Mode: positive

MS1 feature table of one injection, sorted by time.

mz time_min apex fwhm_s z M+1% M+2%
628.536 15.75 3.8e1 11 - - -
649.599 15.75 3.6e1 7 - - -
549.488 15.75 3.0e1 12 - - -
637.602 15.75 2.8e1 5 - - -
537.472 15.75 2.6e1 4 - - -
684.583 15.75 2.0e1 4 - - -
455.261 15.75 1.5e1 7 - - -
578.526 15.76 8.7e1 14 - - -
938.511 15.76 6.9e1 4 - - -
534.461 15.76 6.4e1 5 - - -
526.501 15.76 4.5e1 3 - - -
579.521 15.76 4.2e1 4 - - -
658.574 15.76 3.7e1 4 - - -
605.545 15.76 3.7e1 6 - - -
614.530 15.76 3.4e1 3 - - -
678.637 15.76 3.1e1 5 - - -
589.513 15.76 2.9e1 8 - - -
115.969 15.76 2.1e1 4 - - -
691.638 15.76 2.0e1 3 - - -
533.445 15.76 1.9e1 9 - - -
507.438 15.76 1.5e1 4 - - -
594.553 15.77 7.3e1 5 1 49 -
398.200 15.77 5.0e1 4 - - -
616.536 15.77 5.0e1 4 - - -
662.609 15.77 4.7e1 12 - - -
537.480 15.77 2.9e1 5 - - -
558.457 15.77 2.5e1 6 - - -
711.413 15.78 6.4e1 3 - - -
553.362 15.78 5.0e1 5 - - -
565.505 15.78 4.3e1 4 - - -
813.458 15.78 4.3e1 4 - - -
630.545 15.78 4.2e1 3 - - -
406.306 15.78 3.8e1 5 - - -
601.225 15.78 2.5e1 5 - - -
581.550 15.79 3.8e1 4 - - -
635.560 15.79 3.3e1 5 - - -
579.243 15.79 3.1e1 6 - - -
970.552 15.79 2.2e1 4 - - -
611.605 15.79 1.8e1 7 - - -
1167.554 15.79 1.8e1 5 - - -
393.205 15.80 9.0e1 6 1 26 -
564.512 15.80 8.0e1 20 - - -
579.534 15.80 4.7e1 4 - - -
546.467 15.80 3.5e1 6 - - -
609.579 15.80 3.1e1 2 - - -
541.517 15.80 2.9e1 11 - - -
532.450 15.80 2.6e1 4 - - -
505.220 15.80 2.5e1 4 - - -
663.603 15.80 2.3e1 7 - - -
471.302 15.80 2.0e1 5 - - -
718.655 15.80 1.9e1 8 - - -
101.515 15.80 1.7e1 8 - - -
144.985 15.80 6.2e1 48 - - -
620.559 15.80 5.9e1 7 - - -
599.375 15.80 4.0e1 3 - - -
563.500 15.80 3.8e1 7 - - -
642.551 15.80 3.2e1 4 - - -
617.532 15.80 2.8e1 3 - - -
550.493 15.81 7.7e1 8 1 53 -
588.503 15.81 5.4e1 19 - - -
630.557 15.81 4.5e1 5 - - -
656.575 15.81 3.8e1 9 - - -
586.499 15.81 3.2e1 3 - - -
113.971 15.81 3.1e1 7 - - -
561.476 15.81 3.0e1 8 - - -
587.485 15.81 2.0e1 5 - - -
927.169 15.81 1.9e1 4 - - -
453.750 15.81 1.5e1 8 - - -
526.509 15.82 5.3e1 5 - - -
525.479 15.82 3.0e1 3 - - -
504.426 15.82 1.6e1 4 - - -
141.964 15.83 8.6e1 8 - - -
552.513 15.83 8.5e1 23 1 38 -
590.523 15.83 7.0e1 9 - - -
534.465 15.83 5.0e1 10 - - -
609.563 15.83 4.5e1 7 - - -
243.883 15.83 4.0e1 5 - - -
565.514 15.83 3.9e1 4 - - -
101.511 15.83 2.3e1 7 - - -
604.543 15.84 7.4e1 7 - - -
660.601 15.84 4.7e1 11 - - -
494.446 15.84 3.0e1 4 - - -
690.649 15.84 3.0e1 5 - - -
616.527 15.85 5.2e1 3 - - -
607.550 15.85 4.5e1 3 - - -
625.614 15.85 2.3e1 4 - - -
486.469 15.85 1.7e1 6 - - -
592.544 15.86 8.5e1 13 - - -
550.502 15.86 6.2e1 6 - - -
648.593 15.86 5.4e1 9 - - -
593.537 15.86 4.7e1 23 - - -
577.506 15.86 4.1e1 17 - - -
637.611 15.86 3.4e1 5 - - -
102.132 15.86 1.6e1 5 - - -
540.505 15.86 5.6e1 5 - - -
600.371 15.86 4.3e1 3 - - -
186.978 15.86 4.0e1 9 - - -
599.365 15.86 3.9e1 6 - - -
595.545 15.86 3.9e1 5 - - -
606.561 15.87 6.9e1 5 - - -
